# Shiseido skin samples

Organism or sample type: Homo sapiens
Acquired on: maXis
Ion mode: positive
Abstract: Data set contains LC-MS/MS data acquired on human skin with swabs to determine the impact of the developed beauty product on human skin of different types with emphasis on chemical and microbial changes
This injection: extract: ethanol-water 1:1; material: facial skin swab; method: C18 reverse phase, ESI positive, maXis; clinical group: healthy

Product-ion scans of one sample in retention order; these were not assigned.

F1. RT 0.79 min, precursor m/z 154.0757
154.075 | 10000
105.037 | 2537
133.017 | 2335
135.944 | 1743
144.029 | 1732
132.048 | 1318
125.052 | 1273
151.028 | 1072
106.995 | 1028
136.104 | 715
96.035 | 212

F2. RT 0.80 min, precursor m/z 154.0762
154.077 | 10000
114.041 | 2388
151.028 | 1476
141.051 | 1396
87.032 | 1306
105.042 | 1216
139.018 | 1194
142.061 | 1149
137.103 | 1137
134.055 | 1081
96.038 | 1070
125.060 | 957
116.046 | 878
112.993 | 845

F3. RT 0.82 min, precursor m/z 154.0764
154.076 | 10000
114.044 | 1214
136.105 | 914
105.039 | 887
134.060 | 823
151.032 | 583
127.962 | 557
115.005 | 548
96.032 | 474
118.094 | 448
142.061 | 444
117.013 | 414
123.039 | 409
132.047 | 409

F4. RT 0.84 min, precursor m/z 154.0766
154.075 | 10000
105.039 | 1622
114.047 | 1180
123.050 | 677
134.060 | 677
151.030 | 614
136.106 | 463
131.000 | 393
115.005 | 370
144.026 | 345
78.022 | 273
97.037 | 264
141.049 | 257
125.002 | 240

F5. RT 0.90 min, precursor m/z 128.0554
114.043 | 10000
105.039 | 8975
123.051 | 6143
101.060 | 2573
96.033 | 1864

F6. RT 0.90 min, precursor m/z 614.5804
154.074 | 10000
547.523 | 3645
189.046 | 2042
307.144 | 1760
348.076 | 1725
547.560 | 1708
155.071 | 1637
125.053 | 1532
429.071 | 1514
529.912 | 1478
319.959 | 1302
391.116 | 1215
348.000 | 1197
267.119 | 1180

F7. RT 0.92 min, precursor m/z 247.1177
247.116 | 10000
105.039 | 1506
165.139 | 939
230.123 | 770
229.118 | 635
165.030 | 465
211.080 | 457
187.099 | 372
161.041 | 321
201.120 | 296

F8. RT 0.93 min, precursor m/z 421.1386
305.054 | 10000
211.066 | 5557
193.054 | 4873
287.043 | 4316
241.034 | 2347
191.059 | 2068
307.147 | 1736
259.049 | 1565
323.111 | 1187
209.068 | 1052
158.087 | 881
117.092 | 728
307.057 | 693
419.213 | 684

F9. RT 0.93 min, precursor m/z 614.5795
547.531 | 10000
154.069 | 4985
576.822 | 3003
156.069 | 2886
539.400 | 2625
352.883 | 2507
437.122 | 2507
293.952 | 2478
207.057 | 2333
355.946 | 2333
556.531 | 2128
548.034 | 2100
412.955 | 2070
291.979 | 2041

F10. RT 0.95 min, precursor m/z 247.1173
247.116 | 10000
151.145 | 1458
116.070 | 1332
218.074 | 1220
154.998 | 808
212.092 | 808
227.945 | 760
114.896 | 618

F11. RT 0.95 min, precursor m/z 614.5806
154.072 | 10000
547.548 | 8652
307.154 | 4963
478.029 | 4858
547.594 | 4043
209.070 | 3262
192.066 | 3191
249.017 | 3191
127.004 | 3157
155.996 | 2979
565.949 | 2766
556.537 | 2659
479.032 | 2554
502.511 | 2446

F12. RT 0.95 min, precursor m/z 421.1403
305.056 | 10000
287.042 | 4797
241.036 | 2542
193.054 | 1783
173.050 | 1688
306.056 | 1663
191.060 | 1465
189.043 | 1283
211.068 | 1094
307.142 | 939
301.137 | 887
217.102 | 870
308.111 | 870
127.148 | 818

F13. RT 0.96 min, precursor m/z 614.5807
547.524 | 10000
154.076 | 5913
548.027 | 5210
156.071 | 2321
424.012 | 2266
317.851 | 1824
212.061 | 1731
207.063 | 1713
336.314 | 1639
96.034 | 1621
307.138 | 1621
447.965 | 1455
349.087 | 1437
556.525 | 1437

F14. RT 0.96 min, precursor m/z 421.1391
305.053 | 10000
241.036 | 5479
421.145 | 5015
287.043 | 4141
193.056 | 3398
289.097 | 3347
211.065 | 3069
229.073 | 2554
194.058 | 2448
157.082 | 1746
259.049 | 1733
189.054 | 1403
307.049 | 1389
257.026 | 1323

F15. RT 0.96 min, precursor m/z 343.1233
343.120 | 10000
307.145 | 7402
227.038 | 7197
209.070 | 5156
173.048 | 3728
266.121 | 2430
191.059 | 2412
229.036 | 2078
245.049 | 2003
308.178 | 1670
210.074 | 1652
207.054 | 1447
227.084 | 1447
328.207 | 1428

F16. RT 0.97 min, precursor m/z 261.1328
261.131 | 10000
219.052 | 1090
105.039 | 809
238.069 | 709
193.080 | 689
237.117 | 642
191.060 | 589
197.131 | 529
115.005 | 468
209.066 | 442
207.053 | 187

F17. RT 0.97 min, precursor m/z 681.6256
154.074 | 10000
547.526 | 3149
307.139 | 2180
556.533 | 1464
209.071 | 1216
614.563 | 1210
173.048 | 924
615.574 | 917
249.098 | 768
548.042 | 670
387.060 | 644
548.911 | 638
343.361 | 631
256.963 | 625

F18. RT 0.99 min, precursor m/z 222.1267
154.075 | 10000
96.033 | 1150
209.069 | 1124
154.139 | 802
105.038 | 651
125.056 | 630
191.068 | 595
151.029 | 585
193.063 | 565
205.066 | 540
219.052 | 525
177.040 | 484
114.000 | 454
175.069 | 454

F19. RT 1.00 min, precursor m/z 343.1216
307.145 | 10000
343.119 | 6470
209.071 | 6025
191.062 | 4104
227.037 | 4080
157.079 | 2404
341.275 | 1522
171.031 | 1432
325.237 | 1329
228.049 | 1254
237.083 | 1164
327.228 | 1138
210.022 | 1100
308.148 | 1074

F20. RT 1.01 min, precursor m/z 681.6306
547.528 | 10000
154.074 | 8486
191.062 | 5322
548.034 | 5225
556.550 | 3674
209.069 | 3164
307.144 | 2690
463.564 | 2318
614.568 | 2180
456.320 | 2004
307.236 | 1866
192.062 | 1808
547.389 | 1748
156.072 | 1729

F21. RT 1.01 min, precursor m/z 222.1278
154.075 | 10000
105.039 | 922
116.051 | 889
159.025 | 841
89.058 | 817
113.000 | 681
166.089 | 617
205.070 | 601
203.050 | 593
144.082 | 577
165.039 | 553
177.070 | 497
99.028 | 473
209.072 | 465

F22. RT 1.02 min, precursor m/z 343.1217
191.062 | 10000
227.034 | 9308
307.144 | 6043
209.072 | 4715
173.049 | 4108
245.044 | 3987
324.119 | 3504
274.074 | 3384
226.997 | 3293
207.053 | 2659
172.097 | 2629
228.036 | 2599
331.087 | 2599
317.092 | 2418

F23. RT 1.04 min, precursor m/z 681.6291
547.531 | 10000
154.075 | 9702
307.149 | 3696
211.078 | 3169
173.049 | 2588
155.071 | 2534
361.091 | 2218
548.032 | 2025
173.071 | 1884
221.123 | 1848
171.033 | 1637
552.597 | 1584
614.622 | 1567
490.076 | 1461

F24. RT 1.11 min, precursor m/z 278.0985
237.069 | 10000
219.052 | 3440
204.100 | 2722
151.026 | 2405
232.051 | 2405
265.150 | 2363
100.122 | 1730
266.917 | 1603
221.057 | 1393
242.050 | 1287
238.088 | 1182
251.070 | 1182
116.067 | 1118
136.074 | 675

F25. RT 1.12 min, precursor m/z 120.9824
84.960 | 10000
102.969 | 2571
88.022 | 1249
97.028 | 1079
102.055 | 942
118.959 | 889
102.015 | 815

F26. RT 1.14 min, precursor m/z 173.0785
173.082 | 10000
133.978 | 2761
142.988 | 2372
163.949 | 1697
156.971 | 1554
150.014 | 961
125.050 | 573
154.062 | 225

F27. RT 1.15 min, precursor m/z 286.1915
269.160 | 10000
223.150 | 3228
157.081 | 2659
151.097 | 2429
211.072 | 1543
259.045 | 1312
241.035 | 1223
205.016 | 1188
266.946 | 1170
269.201 | 1170
228.119 | 1152
243.002 | 1028
271.161 | 958
252.208 | 886

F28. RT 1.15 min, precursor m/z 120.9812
84.960 | 10000
102.969 | 8276
120.980 | 8208
85.079 | 939

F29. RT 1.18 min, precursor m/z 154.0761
134.988 | 10000
137.062 | 9714
132.038 | 9137
117.960 | 7308
118.092 | 6731
106.991 | 4519

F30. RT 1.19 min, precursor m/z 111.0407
88.022 | 10000
79.017 | 7798
82.016 | 4863

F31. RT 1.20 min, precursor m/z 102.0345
99.532 | 10000
88.023 | 3284

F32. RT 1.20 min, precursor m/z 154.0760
132.046 | 10000
125.001 | 4517
144.028 | 4100
119.039 | 967

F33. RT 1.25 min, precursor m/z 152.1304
135.102 | 10000
135.068 | 3652
125.006 | 3218
117.090 | 2842
152.128 | 2695
136.920 | 1362

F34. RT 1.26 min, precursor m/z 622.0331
622.031 | 10000
353.957 | 1650
540.014 | 1367
190.019 | 1133
267.946 | 1084
487.109 | 948
592.788 | 936
490.857 | 887
333.948 | 850
457.995 | 850
354.944 | 788
411.979 | 726
269.942 | 714
478.010 | 702

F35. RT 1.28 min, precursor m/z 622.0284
622.030 | 10000
413.974 | 1346
359.417 | 1161
540.000 | 1110
351.960 | 1069
186.964 | 1049
550.092 | 925
290.236 | 905
369.062 | 822
507.780 | 822
457.002 | 801
292.914 | 730
554.112 | 709
558.058 | 709

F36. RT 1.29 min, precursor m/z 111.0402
87.004 | 10000
88.021 | 6514
92.987 | 5723

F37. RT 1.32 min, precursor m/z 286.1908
269.159 | 10000
85.101 | 1624
181.156 | 1569
244.998 | 1569
101.058 | 1458
247.087 | 1348
159.120 | 1334
123.115 | 1183
209.995 | 1128
270.918 | 1018
116.073 | 1004
228.113 | 935
175.091 | 812
271.160 | 578

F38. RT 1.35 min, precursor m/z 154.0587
154.059 | 10000
132.045 | 2360
136.080 | 1565

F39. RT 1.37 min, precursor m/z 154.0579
154.056 | 10000
145.019 | 3381
106.992 | 3262
110.031 | 3022
142.990 | 2830
87.025 | 2590
119.034 | 2590
85.065 | 2206
134.983 | 2206
141.048 | 2206
136.068 | 2134
95.061 | 1991
125.003 | 1798
135.950 | 1750

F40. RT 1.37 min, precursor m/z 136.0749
136.073 | 10000
119.051 | 1163

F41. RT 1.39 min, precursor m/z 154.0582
154.057 | 10000
136.073 | 2788
141.046 | 2319
81.038 | 2202
106.996 | 1521
134.992 | 1384
131.975 | 1306
100.991 | 1150

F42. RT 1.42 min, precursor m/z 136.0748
136.072 | 10000
96.083 | 938
74.953 | 679
92.058 | 580
133.017 | 562

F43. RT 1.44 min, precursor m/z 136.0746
136.074 | 10000
87.028 | 945
128.990 | 837
118.940 | 761

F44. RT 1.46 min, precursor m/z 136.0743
136.073 | 10000
118.064 | 615

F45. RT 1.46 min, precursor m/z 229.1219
183.113 | 10000
118.085 | 4255
174.110 | 3237
205.145 | 3159
203.956 | 2402
116.004 | 2375
172.118 | 2297
116.076 | 2063
160.989 | 1802
212.109 | 1749
158.073 | 1646
184.117 | 1332
211.108 | 940
184.217 | 601

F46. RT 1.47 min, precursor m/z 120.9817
84.961 | 10000
120.982 | 8037
102.968 | 4800
88.021 | 2727
102.985 | 2146

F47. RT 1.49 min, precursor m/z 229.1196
118.088 | 10000
209.035 | 8238
119.089 | 8088
183.115 | 7352
201.126 | 4632
135.113 | 4119

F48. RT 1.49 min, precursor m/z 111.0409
88.023 | 10000
79.020 | 5435
108.020 | 5063
97.027 | 5020
87.005 | 4648
91.027 | 4316

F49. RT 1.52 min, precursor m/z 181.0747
181.071 | 10000
141.968 | 1254
143.993 | 860
131.973 | 850
124.040 | 674
157.957 | 497
159.963 | 497
165.116 | 249
164.146 | 238

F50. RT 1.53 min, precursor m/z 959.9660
959.955 | 10000
958.008 | 9136
828.782 | 5674
922.065 | 4568
863.567 | 3989
507.500 | 3894
424.513 | 3701
600.835 | 3701
789.992 | 3269
642.683 | 3174
830.761 | 2837
763.652 | 2739
783.680 | 2693
895.720 | 2549

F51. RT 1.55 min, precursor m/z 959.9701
959.970 | 10000
800.744 | 1724
429.080 | 1632
957.989 | 1520
942.644 | 1473
797.415 | 1451
446.872 | 1428
781.180 | 1406
555.898 | 1270
837.811 | 1270
870.725 | 1202
638.724 | 930
851.790 | 907
901.995 | 431

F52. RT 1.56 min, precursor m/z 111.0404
90.528 | 10000
99.528 | 6123
91.029 | 5771
88.022 | 2886
98.515 | 1941
100.104 | 1593
98.601 | 746

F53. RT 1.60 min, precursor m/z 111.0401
99.529 | 10000
90.527 | 5942
97.026 | 3149
108.538 | 2671
100.019 | 2443
99.012 | 2268

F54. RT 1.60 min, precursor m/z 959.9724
959.972 | 10000
693.016 | 2402
668.350 | 2125
613.838 | 1525
328.865 | 1455
564.698 | 1271
958.014 | 1247
943.661 | 1155
657.961 | 1085

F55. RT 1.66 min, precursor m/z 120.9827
84.960 | 10000
102.970 | 3137
120.983 | 1611
84.983 | 784

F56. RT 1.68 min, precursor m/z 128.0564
99.023 | 10000
101.023 | 5098
99.003 | 4807
105.060 | 1443

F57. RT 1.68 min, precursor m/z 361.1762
302.118 | 10000
331.928 | 9540
180.094 | 8979
289.153 | 8979
343.100 | 8979
241.063 | 8519
247.138 | 7272
345.162 | 6590
237.129 | 6477
328.378 | 6364
235.050 | 5339
331.207 | 3977
359.221 | 2500
128.081 | 1477

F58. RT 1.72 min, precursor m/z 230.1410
230.142 | 10000
95.089 | 3826
116.072 | 3357
212.962 | 2961
212.104 | 2744
141.093 | 2094
211.006 | 903
185.019 | 794
198.972 | 614

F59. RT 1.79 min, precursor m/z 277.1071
277.106 | 10000
234.959 | 2715
236.953 | 2058
234.097 | 1519
249.068 | 1416
230.925 | 1357
252.961 | 1270
257.973 | 1197
163.028 | 1080
223.090 | 1051
266.947 | 1051
259.968 | 1036
257.251 | 978
237.052 | 949

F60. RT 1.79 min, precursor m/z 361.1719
209.094 | 10000
289.153 | 5503
361.173 | 4756
181.109 | 4062
283.772 | 3774
319.936 | 3257
255.106 | 3054
254.113 | 2881
285.844 | 2825
264.887 | 2795
163.084 | 2651
238.875 | 2651
129.102 | 2593
263.104 | 2421
